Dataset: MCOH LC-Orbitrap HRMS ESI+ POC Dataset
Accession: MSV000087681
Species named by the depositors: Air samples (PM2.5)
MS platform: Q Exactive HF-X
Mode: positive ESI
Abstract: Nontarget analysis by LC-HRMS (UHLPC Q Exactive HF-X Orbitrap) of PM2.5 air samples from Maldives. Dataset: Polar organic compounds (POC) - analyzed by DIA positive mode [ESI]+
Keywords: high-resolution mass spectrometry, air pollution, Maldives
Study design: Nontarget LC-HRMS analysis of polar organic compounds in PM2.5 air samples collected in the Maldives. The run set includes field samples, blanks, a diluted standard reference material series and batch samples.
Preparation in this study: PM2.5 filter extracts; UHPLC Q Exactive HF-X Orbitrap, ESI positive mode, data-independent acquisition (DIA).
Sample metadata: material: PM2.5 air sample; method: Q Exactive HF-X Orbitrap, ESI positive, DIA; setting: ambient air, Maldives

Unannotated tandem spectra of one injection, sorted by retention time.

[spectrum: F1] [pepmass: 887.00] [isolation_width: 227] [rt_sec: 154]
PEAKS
72.081 74
73.047 20
89.113 100
91.063 53
105.104 28
142.939 32
164.921 48
167.056 27
237.080 31
239.095 34
243.048 29
299.060 29
832.243 23
833.243 24
END

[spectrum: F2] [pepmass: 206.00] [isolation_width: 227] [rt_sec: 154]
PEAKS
53.039 37
55.018 46
55.055 53
59.061 44
69.034 35
70.065 33
80.054 34
81.052 100
95.054 39
95.065 47
98.979 48
100.116 49
111.044 36
113.035 39
END

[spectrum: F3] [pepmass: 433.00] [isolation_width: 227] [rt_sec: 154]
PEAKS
55.018 14
55.055 37
57.070 13
59.061 100
79.059 14
91.059 22
95.054 17
98.988 42
100.116 25
136.062 14
210.149 33
215.097 19
228.160 14
337.212 13
END

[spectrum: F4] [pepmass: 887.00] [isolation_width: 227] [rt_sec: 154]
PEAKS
72.081 75
73.047 28
89.113 100
91.063 38
105.104 23
142.939 20
152.057 17
164.921 36
167.056 29
237.079 26
239.095 18
259.022 17
299.062 26
834.242 17
END

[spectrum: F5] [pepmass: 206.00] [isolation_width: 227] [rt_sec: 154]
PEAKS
53.039 39
55.018 45
55.055 54
58.065 32
59.061 44
65.039 32
70.065 36
80.054 35
81.052 100
95.054 36
95.065 42
98.979 42
100.116 52
113.035 32
END

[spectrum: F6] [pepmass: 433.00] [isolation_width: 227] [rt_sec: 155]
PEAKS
55.018 16
55.055 41
57.070 13
59.061 100
79.059 16
91.059 24
95.054 18
98.988 48
100.116 24
136.062 15
210.149 36
215.097 20
228.160 16
337.212 12
END

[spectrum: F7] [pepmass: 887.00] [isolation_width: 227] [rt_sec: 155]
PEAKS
72.081 58
73.047 32
88.082 22
89.114 100
91.063 50
105.104 32
142.939 32
164.921 51
167.056 32
180.895 22
237.080 30
239.095 25
299.062 36
832.238 23
END

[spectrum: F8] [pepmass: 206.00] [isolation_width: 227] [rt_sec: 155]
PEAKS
53.039 41
55.018 52
55.055 62
58.065 36
59.061 57
70.065 36
80.054 37
81.052 100
95.054 45
95.065 52
98.979 49
100.116 62
111.044 41
113.035 35
END

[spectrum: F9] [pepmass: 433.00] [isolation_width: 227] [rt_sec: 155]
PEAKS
55.018 15
55.055 39
57.070 13
59.061 100
79.059 16
91.060 24
95.054 18
98.988 50
100.116 25
136.062 15
210.149 35
215.097 20
228.160 14
337.212 13
END

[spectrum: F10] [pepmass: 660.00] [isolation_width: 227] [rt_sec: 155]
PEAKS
59.061 87
72.081 41
73.047 43
89.113 32
91.063 100
100.116 59
136.062 49
164.921 67
167.056 35
182.154 35
225.044 39
237.079 44
299.062 28
371.101 38
END

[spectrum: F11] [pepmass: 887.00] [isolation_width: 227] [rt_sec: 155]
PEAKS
72.081 50
73.047 19
89.113 100
91.063 40
105.104 21
142.939 29
164.921 32
167.056 26
180.895 17
225.043 17
237.079 21
285.010 18
299.062 27
832.244 26
END

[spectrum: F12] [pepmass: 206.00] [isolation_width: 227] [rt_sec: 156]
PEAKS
53.039 34
55.018 44
55.055 60
59.061 43
69.034 41
71.049 34
80.054 37
81.052 100
95.054 38
95.065 51
98.979 49
100.116 62
111.044 41
113.035 37
END

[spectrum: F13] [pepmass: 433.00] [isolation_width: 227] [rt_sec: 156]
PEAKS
55.018 14
55.055 40
57.070 12
59.061 100
67.054 13
79.059 16
91.059 24
95.054 17
98.988 45
100.116 24
136.062 14
210.149 33
215.097 20
228.160 15
END

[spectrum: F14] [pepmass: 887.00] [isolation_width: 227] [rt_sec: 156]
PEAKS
72.081 58
73.047 27
89.113 100
91.063 48
105.104 24
142.939 19
152.057 22
164.921 49
167.056 34
180.895 26
237.080 31
239.096 20
299.063 28
833.243 17
END

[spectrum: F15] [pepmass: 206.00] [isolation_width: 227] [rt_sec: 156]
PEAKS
53.039 37
55.018 46
55.055 56
58.065 34
59.061 46
69.034 32
70.065 32
80.054 33
81.052 100
95.054 41
95.065 49
98.979 48
100.116 56
113.035 36
END

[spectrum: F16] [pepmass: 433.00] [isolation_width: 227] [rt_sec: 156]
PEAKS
55.018 14
55.055 42
57.070 16
59.061 100
67.054 14
79.059 17
91.060 26
95.054 19
98.988 53
100.116 28
136.062 18
210.149 38
215.097 22
228.160 17
END

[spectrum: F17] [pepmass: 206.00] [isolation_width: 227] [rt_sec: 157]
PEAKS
53.039 34
55.018 51
55.055 56
58.065 33
59.061 44
80.054 37
81.052 100
85.035 33
95.054 35
95.065 45
98.979 48
100.116 54
111.044 40
113.035 40
END

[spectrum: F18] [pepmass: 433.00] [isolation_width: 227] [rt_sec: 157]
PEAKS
55.018 13
55.055 38
59.061 100
65.039 15
79.059 15
91.060 26
95.054 19
98.988 49
100.116 27
136.062 18
149.024 13
210.149 36
215.097 21
228.160 18
END

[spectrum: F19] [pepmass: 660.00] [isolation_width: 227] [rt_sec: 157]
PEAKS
59.061 68
72.081 35
73.047 46
89.114 48
91.063 100
100.116 49
136.062 35
164.921 61
167.055 41
180.895 26
225.044 39
237.079 59
299.061 36
371.101 33
END

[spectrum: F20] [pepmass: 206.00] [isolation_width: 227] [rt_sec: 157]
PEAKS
53.039 36
55.018 49
55.055 55
58.065 33
59.061 42
81.052 100
95.028 36
95.054 33
95.065 52
98.979 45
100.116 55
111.044 37
113.035 40
115.039 34
END

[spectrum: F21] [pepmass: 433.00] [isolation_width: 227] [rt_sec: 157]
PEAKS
55.018 15
55.055 38
57.070 13
59.061 100
67.054 14
79.059 15
91.060 25
95.054 16
98.988 45
100.116 24
136.062 16
210.149 32
215.097 21
228.160 15
END

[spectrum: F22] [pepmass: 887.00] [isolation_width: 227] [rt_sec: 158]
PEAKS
72.081 71
73.047 39
89.113 100
91.063 52
105.104 23
152.057 26
164.921 44
167.056 36
180.895 20
237.079 29
239.095 25
243.048 24
299.062 40
832.240 29
END

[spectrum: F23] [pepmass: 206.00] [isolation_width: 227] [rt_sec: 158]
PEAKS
53.039 35
55.018 49
55.055 62
59.061 42
81.052 100
95.028 39
95.054 40
95.065 47
96.049 35
98.979 56
100.116 62
111.044 42
113.035 43
115.039 37
END

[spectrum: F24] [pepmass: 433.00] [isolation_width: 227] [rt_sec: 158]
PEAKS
55.018 15
55.055 41
57.070 15
59.061 100
65.039 13
79.059 16
91.060 25
95.054 19
98.988 49
100.116 27
136.062 15
210.149 35
215.098 23
228.160 16
END

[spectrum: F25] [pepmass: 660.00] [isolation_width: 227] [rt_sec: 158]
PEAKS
59.061 47
72.081 56
73.047 45
89.113 37
91.060 28
91.063 100
100.116 46
136.062 37
164.921 72
167.056 44
225.044 31
237.079 45
355.071 28
371.103 42
END

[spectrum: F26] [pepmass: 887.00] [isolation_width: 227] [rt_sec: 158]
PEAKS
72.081 66
73.047 26
89.113 100
91.063 29
105.104 23
142.939 22
164.921 43
167.056 23
174.887 16
180.895 22
237.079 20
239.095 20
243.048 19
299.063 27
END

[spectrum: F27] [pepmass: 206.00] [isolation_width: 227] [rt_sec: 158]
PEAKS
53.039 36
55.018 52
55.055 58
59.061 49
69.034 39
70.065 36
80.054 39
81.052 100
95.054 39
95.065 48
98.979 53
100.116 58
111.044 37
113.035 41
END

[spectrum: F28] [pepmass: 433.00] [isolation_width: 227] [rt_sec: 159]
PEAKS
55.055 37
57.070 15
59.061 100
67.054 13
79.059 16
91.060 26
95.054 17
98.988 45
100.116 28
136.062 18
210.149 33
215.097 20
228.160 16
337.213 14
END

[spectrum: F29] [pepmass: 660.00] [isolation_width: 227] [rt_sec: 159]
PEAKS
59.061 68
72.081 34
73.047 42
89.114 38
91.063 100
100.116 92
111.044 27
136.062 48
164.921 60
167.055 45
182.154 47
225.043 27
237.079 49
299.061 31
END

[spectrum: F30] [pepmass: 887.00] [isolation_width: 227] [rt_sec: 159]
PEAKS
72.081 63
73.047 23
89.114 100
91.063 45
105.104 19
142.939 24
152.057 17
164.921 42
167.056 28
180.895 18
237.080 20
243.048 21
259.022 18
299.062 24
END
